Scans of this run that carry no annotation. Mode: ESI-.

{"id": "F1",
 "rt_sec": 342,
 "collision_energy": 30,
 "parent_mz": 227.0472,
 "mz_values": [59.0158, 61.9882, 79.0200, 121.0275, 128.0352, 182.9985],
 "intensity_values": [54, 83, 16, 97, 100, 24]}

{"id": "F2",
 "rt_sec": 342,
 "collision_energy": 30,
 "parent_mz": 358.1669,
 "mz_values": [87.0546],
 "intensity_values": [100]}

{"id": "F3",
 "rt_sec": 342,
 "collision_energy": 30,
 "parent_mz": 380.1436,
 "mz_values": [128.0296, 147.0394, 158.0944],
 "intensity_values": [100, 48, 49]}

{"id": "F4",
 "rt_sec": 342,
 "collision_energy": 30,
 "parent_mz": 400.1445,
 "mz_values": [88.0446, 128.0354, 184.0679, 370.1319],
 "intensity_values": [20, 21, 11, 100]}

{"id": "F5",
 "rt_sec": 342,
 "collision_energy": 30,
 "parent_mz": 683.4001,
 "mz_values": [683.2886, 683.4050],
 "intensity_values": [6, 100]}

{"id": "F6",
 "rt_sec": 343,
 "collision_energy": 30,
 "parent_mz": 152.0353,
 "mz_values": [45.9912, 109.0207, 122.0390],
 "intensity_values": [49, 76, 100]}

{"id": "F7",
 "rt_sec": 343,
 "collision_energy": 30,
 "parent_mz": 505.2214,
 "mz_values": [461.1831, 461.2042, 475.2416],
 "intensity_values": [33, 33, 100]}

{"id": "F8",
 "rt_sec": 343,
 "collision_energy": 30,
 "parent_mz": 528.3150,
 "mz_values": [128.0383, 284.1291],
 "intensity_values": [37, 100]}

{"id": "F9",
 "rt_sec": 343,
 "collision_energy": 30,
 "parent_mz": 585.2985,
 "mz_values": [243.1512, 541.4122],
 "intensity_values": [67, 100]}

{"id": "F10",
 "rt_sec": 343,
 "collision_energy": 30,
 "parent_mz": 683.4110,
 "mz_values": [653.3961, 665.3549, 665.4010, 683.4069],
 "intensity_values": [2, 2, 2, 100]}

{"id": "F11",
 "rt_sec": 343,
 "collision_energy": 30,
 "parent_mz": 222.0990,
 "mz_values": [57.0351, 58.0056, 59.0163, 60.9943, 130.0549],
 "intensity_values": [19, 79, 4, 100, 29]}

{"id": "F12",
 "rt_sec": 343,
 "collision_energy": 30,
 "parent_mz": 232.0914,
 "mz_values": [145.0603],
 "intensity_values": [100]}

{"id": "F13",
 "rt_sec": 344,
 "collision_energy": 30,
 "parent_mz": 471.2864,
 "mz_values": [172.1087, 471.2931],
 "intensity_values": [24, 100]}

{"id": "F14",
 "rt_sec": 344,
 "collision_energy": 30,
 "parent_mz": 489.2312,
 "mz_values": [130.0685, 415.1875, 445.2052, 489.2310],
 "intensity_values": [6, 4, 100, 32]}

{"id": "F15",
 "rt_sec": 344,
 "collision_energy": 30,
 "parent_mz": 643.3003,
 "mz_values": [599.3073, 613.2740, 643.3095],
 "intensity_values": [72, 49, 100]}

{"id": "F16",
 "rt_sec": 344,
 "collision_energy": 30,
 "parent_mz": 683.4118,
 "mz_values": [639.3762, 653.3829, 653.3990, 665.4021, 683.4040],
 "intensity_values": [3, 3, 7, 2, 100]}

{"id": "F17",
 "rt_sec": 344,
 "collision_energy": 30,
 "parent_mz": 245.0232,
 "mz_values": [46.9960, 116.9492, 130.0869, 138.9403, 166.9853],
 "intensity_values": [100, 70, 37, 76, 84]}

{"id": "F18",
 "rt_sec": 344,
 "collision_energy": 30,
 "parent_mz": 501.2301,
 "mz_values": [61.9866, 132.0469, 413.1884, 457.2153, 471.2243, 501.2292],
 "intensity_values": [5, 4, 49, 66, 7, 100]}

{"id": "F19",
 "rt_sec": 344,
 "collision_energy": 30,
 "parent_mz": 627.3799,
 "mz_values": [583.2933],
 "intensity_values": [100]}

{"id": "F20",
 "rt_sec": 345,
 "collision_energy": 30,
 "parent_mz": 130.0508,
 "mz_values": [71.0120],
 "intensity_values": [100]}

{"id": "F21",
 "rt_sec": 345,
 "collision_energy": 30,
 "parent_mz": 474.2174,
 "mz_values": [474.2005],
 "intensity_values": [100]}

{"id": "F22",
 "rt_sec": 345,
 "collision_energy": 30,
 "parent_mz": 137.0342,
 "mz_values": [76.9743, 93.0360],
 "intensity_values": [100, 80]}

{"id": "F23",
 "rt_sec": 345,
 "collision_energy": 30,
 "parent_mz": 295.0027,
 "mz_values": [64.9515, 70.0306, 86.0265, 102.0013, 114.0179, 148.0081],
 "intensity_values": [8, 50, 20, 21, 100, 19]}

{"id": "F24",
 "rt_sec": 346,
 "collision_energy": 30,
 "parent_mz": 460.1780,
 "mz_values": [59.0144, 74.0281, 118.0532, 119.0340, 128.0340, 145.0631, 154.0649, 179.0543, 203.0810, 238.0718, 238.0847, 256.0919, 314.1099, 354.2004, 416.2661, 442.1626, 442.1965, 460.1777],
 "intensity_values": [6, 11, 28, 8, 100, 34, 9, 10, 30, 4, 27, 65, 70, 23, 20, 15, 10, 97]}

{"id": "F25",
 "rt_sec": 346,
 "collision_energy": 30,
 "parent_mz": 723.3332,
 "mz_values": [620.7922, 621.2623, 642.8029, 723.3428],
 "intensity_values": [100, 7, 17, 22]}

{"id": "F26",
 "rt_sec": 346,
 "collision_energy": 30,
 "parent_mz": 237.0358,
 "mz_values": [59.0152, 158.9591],
 "intensity_values": [20, 100]}

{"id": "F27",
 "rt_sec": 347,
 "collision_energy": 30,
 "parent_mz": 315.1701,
 "mz_values": [74.0234, 118.0523, 255.2291],
 "intensity_values": [53, 100, 30]}

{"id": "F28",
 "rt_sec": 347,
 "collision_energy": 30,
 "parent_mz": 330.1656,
 "mz_values": [127.0565, 130.0881, 138.0590],
 "intensity_values": [53, 100, 62]}

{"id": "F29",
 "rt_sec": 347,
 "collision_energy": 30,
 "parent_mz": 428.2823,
 "mz_values": [116.0725, 143.1231, 145.0907, 384.2888, 428.2857],
 "intensity_values": [27, 31, 61, 100, 79]}

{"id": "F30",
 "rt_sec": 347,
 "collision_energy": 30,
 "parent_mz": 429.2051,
 "mz_values": [59.0154],
 "intensity_values": [100]}

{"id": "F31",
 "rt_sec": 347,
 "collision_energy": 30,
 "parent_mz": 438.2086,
 "mz_values": [116.0702, 127.0525, 153.0784, 173.0934, 266.1592, 284.1291, 438.2060],
 "intensity_values": [7, 5, 19, 9, 11, 5, 100]}

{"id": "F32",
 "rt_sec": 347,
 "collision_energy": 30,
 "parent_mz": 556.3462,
 "mz_values": [145.1000, 554.6030, 556.3461],
 "intensity_values": [1, 11, 100]}

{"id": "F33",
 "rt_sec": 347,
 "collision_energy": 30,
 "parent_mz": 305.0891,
 "mz_values": [59.0137, 61.9873, 79.0201, 97.0286],
 "intensity_values": [52, 18, 60, 100]}

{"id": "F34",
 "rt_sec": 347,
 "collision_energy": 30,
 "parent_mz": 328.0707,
 "mz_values": [61.9884, 149.0714],
 "intensity_values": [39, 100]}

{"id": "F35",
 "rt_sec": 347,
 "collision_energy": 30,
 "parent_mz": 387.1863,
 "mz_values": [59.0196, 183.1145, 267.0738],
 "intensity_values": [71, 41, 100]}

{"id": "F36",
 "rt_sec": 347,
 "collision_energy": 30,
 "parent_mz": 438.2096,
 "mz_values": [128.0353, 153.0760, 173.0934, 184.0681, 263.1268, 277.1464, 284.1169, 438.2116],
 "intensity_values": [2, 20, 14, 6, 3, 18, 32, 100]}

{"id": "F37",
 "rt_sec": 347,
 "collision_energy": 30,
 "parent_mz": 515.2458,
 "mz_values": [173.0938, 471.2745, 471.3037, 485.3044, 513.6849],
 "intensity_values": [12, 90, 100, 34, 7]}

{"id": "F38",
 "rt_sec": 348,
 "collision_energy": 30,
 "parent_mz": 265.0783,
 "mz_values": [96.9600],
 "intensity_values": [100]}

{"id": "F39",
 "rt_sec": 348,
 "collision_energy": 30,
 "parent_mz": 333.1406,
 "mz_values": [114.0226],
 "intensity_values": [100]}

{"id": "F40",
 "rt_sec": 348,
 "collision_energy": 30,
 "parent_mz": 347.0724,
 "mz_values": [120.9803, 248.9768],
 "intensity_values": [10, 100]}

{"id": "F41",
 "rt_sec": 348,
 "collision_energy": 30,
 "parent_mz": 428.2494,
 "mz_values": [61.9906, 116.0726, 130.0886, 145.0945, 428.2511],
 "intensity_values": [10, 22, 14, 29, 100]}

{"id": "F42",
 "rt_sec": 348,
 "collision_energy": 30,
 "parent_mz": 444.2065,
 "mz_values": [409.1695, 426.2708],
 "intensity_values": [98, 100]}

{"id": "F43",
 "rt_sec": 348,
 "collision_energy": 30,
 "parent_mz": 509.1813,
 "mz_values": [149.0800, 243.0974, 465.1867, 509.1753],
 "intensity_values": [25, 100, 36, 9]}

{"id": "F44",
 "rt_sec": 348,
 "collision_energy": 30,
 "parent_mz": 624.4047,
 "mz_values": [624.4135],
 "intensity_values": [100]}

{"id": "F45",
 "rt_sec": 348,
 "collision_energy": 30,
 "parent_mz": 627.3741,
 "mz_values": [243.1055, 627.3680],
 "intensity_values": [11, 100]}

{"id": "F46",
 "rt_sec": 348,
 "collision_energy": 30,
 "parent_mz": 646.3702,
 "mz_values": [602.3543, 602.3793, 616.3723, 646.3705],
 "intensity_values": [56, 13, 9, 100]}

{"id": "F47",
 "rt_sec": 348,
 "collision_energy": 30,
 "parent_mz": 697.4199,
 "mz_values": [697.3294, 697.3625, 697.4123],
 "intensity_values": [60, 30, 100]}

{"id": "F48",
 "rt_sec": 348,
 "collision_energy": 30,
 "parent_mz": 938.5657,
 "mz_values": [938.5289, 938.5721],
 "intensity_values": [2, 100]}

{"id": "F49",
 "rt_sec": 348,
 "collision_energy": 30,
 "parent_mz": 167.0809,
 "mz_values": [120.9463, 148.9746],
 "intensity_values": [15, 100]}

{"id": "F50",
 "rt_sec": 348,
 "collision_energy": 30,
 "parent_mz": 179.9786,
 "mz_values": [59.0131],
 "intensity_values": [100]}

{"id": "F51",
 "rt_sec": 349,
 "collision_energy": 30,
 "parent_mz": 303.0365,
 "mz_values": [80.9648, 164.9858, 225.0031, 285.0110],
 "intensity_values": [21, 76, 53, 100]}

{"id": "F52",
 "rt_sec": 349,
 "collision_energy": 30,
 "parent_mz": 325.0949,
 "mz_values": [59.0158, 149.0757, 220.0482, 224.9999, 225.0831, 317.0570],
 "intensity_values": [13, 87, 100, 95, 38, 75]}

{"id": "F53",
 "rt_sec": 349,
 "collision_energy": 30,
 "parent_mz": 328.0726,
 "mz_values": [61.9897, 126.0581, 149.0718],
 "intensity_values": [51, 29, 100]}

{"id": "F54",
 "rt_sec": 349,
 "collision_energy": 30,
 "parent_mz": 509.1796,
 "mz_values": [149.0688, 243.0966, 509.1853],
 "intensity_values": [68, 100, 96]}

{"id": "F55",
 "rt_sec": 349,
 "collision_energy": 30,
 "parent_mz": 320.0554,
 "mz_values": [82.9599, 150.9854, 227.0072, 228.0137, 320.0583],
 "intensity_values": [11, 13, 8, 41, 100]}

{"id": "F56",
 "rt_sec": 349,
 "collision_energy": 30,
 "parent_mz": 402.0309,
 "mz_values": [149.0710, 158.0416, 242.0610, 317.0556, 317.0757],
 "intensity_values": [18, 5, 17, 100, 63]}

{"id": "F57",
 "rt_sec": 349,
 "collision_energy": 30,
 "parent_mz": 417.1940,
 "mz_values": [59.0163, 61.9886, 61.9926, 128.0367, 149.0671, 204.9518, 262.9560, 306.9983, 317.0432, 319.0466, 354.9923, 355.0159],
 "intensity_values": [6, 27, 12, 51, 9, 33, 37, 66, 81, 95, 100, 14]}

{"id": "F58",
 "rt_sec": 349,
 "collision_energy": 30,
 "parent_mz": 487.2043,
 "mz_values": [59.0158, 149.0702, 167.0860, 243.0983, 469.2495],
 "intensity_values": [16, 91, 27, 100, 9]}

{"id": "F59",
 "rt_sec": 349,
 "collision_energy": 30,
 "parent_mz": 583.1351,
 "mz_values": [243.0977, 317.0511, 565.1273, 583.1381],
 "intensity_values": [5, 100, 5, 24]}

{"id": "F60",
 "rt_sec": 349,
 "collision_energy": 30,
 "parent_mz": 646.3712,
 "mz_values": [583.1376, 584.0615, 602.3084, 602.3359, 602.3677, 616.3685],
 "intensity_values": [75, 100, 51, 51, 76, 51]}

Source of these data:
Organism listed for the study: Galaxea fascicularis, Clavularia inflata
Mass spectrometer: ABI Sciex 6600 TripleTOF
Run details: time: 72 h; material: whole coral holobiont; method: HILIC, negative mode; treatment: heat stress (33 °C); chromatography: HILIC; ACQUITY UPLC BEH Amide (100 x 2.1mm,1.7um)
Title: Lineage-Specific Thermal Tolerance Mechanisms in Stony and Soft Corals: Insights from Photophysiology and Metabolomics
